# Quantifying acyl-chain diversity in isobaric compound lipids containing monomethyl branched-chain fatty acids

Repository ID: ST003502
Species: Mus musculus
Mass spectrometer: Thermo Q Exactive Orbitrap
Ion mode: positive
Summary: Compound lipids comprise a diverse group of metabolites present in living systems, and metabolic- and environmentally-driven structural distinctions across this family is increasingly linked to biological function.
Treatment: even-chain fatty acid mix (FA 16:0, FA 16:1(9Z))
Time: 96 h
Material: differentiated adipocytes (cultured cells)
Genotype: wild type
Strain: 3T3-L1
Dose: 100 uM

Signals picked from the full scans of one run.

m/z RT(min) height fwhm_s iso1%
385.2971 2.81 2.1e5 4 -
820.9067 2.81 1.9e5 3 -
498.3624 2.81 1.7e5 5 -
432.2369 2.82 1.2e6 8 28
387.1790 2.82 1.1e6 9 -
836.0862 2.82 8.2e5 17 78
616.7718 2.82 7.7e5 20 -
406.3515 2.82 7.6e5 10 23
684.4826 2.82 6.6e5 13 135
660.9715 2.82 6.3e5 16 -
297.1660 2.82 6.3e5 10 -
915.6396 2.82 5.2e5 21 91
669.8073 2.82 5.0e5 23 122
228.1953 2.82 5.0e5 10 -
703.8299 2.82 4.1e5 11 -
483.3516 2.82 4.1e5 10 -
752.5275 2.82 3.6e5 10 127
470.3313 2.82 3.4e5 13 -
843.5956 2.82 3.2e5 20 -
1039.7206 2.82 2.4e5 20 -
293.1080 2.84 1.3e6 9 21
582.4149 2.84 6.9e5 20 97
602.0966 2.84 6.5e5 21 -
894.1282 2.84 4.3e5 23 -
588.4320 2.84 4.1e5 10 -
450.3773 2.84 2.7e5 9 -
394.2285 2.84 2.4e5 6 -
635.7848 2.85 7.1e5 22 94
486.3621 2.85 5.2e5 11 -
340.2684 2.85 4.1e5 9 -
723.1770 2.85 3.2e5 12 -
529.8828 2.85 2.3e5 10 -
821.2360 2.85 2.0e5 10 -
791.5584 2.87 7.8e5 22 88
704.1643 2.87 4.3e5 24 -
352.1814 2.87 4.0e5 7 -
323.2418 2.87 3.8e5 7 -
661.4698 2.87 3.8e5 12 -
533.7172 2.87 3.8e5 20 -
945.1621 2.87 3.6e5 22 -
757.5341 2.87 2.8e5 13 -
301.0742 2.87 2.4e5 5 -
256.2992 2.87 1.9e5 11 -
550.2318 2.87 1.8e5 6 -
209.8156 2.87 1.7e5 3 -
456.3336 2.87 1.7e5 8 -
558.4199 2.88 2.5e6 10 31
362.3254 2.88 1.5e6 10 24
842.5924 2.88 6.2e5 22 101
609.4359 2.88 6.0e5 16 63
601.7622 2.88 5.8e5 22 -
548.3924 2.88 5.1e5 20 -
621.4440 2.88 4.8e5 25 -
893.6263 2.88 4.7e5 23 -
690.4949 2.88 4.7e5 16 -
544.4050 2.88 4.3e5 10 38
712.5075 2.88 4.0e5 17 -
655.1321 2.88 3.9e5 25 117
485.3544 2.88 3.4e5 15 -
558.9042 2.88 2.7e5 13 -
384.3076 2.88 2.4e5 7 -
768.5345 2.88 1.9e5 5 -
393.2848 2.90 2.2e6 7 22
318.2994 2.90 1.9e6 10 19
398.3102 2.90 5.9e5 9 -
449.3476 2.90 5.5e5 7 -
421.3163 2.90 5.4e5 7 -
296.2576 2.90 3.5e5 20 -
507.3677 2.90 3.0e5 13 -
737.8525 2.90 2.5e5 16 -
514.7042 2.90 2.3e5 17 -
616.4622 2.91 9.6e5 10 34
567.7396 2.91 5.3e5 21 88
536.3893 2.91 4.0e5 15 58
689.1546 2.91 3.7e5 12 -
259.1240 2.91 3.5e5 7 -
522.3417 2.91 2.2e5 10 -
593.4209 2.91 2.1e5 4 -
274.2733 2.92 1.4e6 10 17
621.1095 2.92 4.5e5 24 -
723.5114 2.92 2.9e5 14 -
602.4469 2.92 2.5e5 7 -
742.8590 2.92 2.0e5 11 -
638.9588 2.94 5.9e5 16 -
460.2681 2.94 4.0e5 10 28
415.2105 2.94 3.8e5 7 -
553.0645 2.94 3.7e5 21 -
354.2839 2.94 3.4e5 9 -
821.5799 2.94 3.2e5 15 -
274.1348 2.94 2.2e5 5 -
422.3463 2.94 2.1e5 8 -
952.1704 2.94 1.9e5 22 -
689.4901 2.95 1.2e6 20 65
587.4221 2.95 9.9e5 17 -
820.5777 2.95 6.6e5 22 90
708.8367 2.95 2.3e5 17 -
687.3881 2.95 2.1e5 10 -
796.5542 2.95 1.9e5 11 -
711.5037 2.97 8.9e5 20 -
565.4102 2.97 5.5e5 15 61
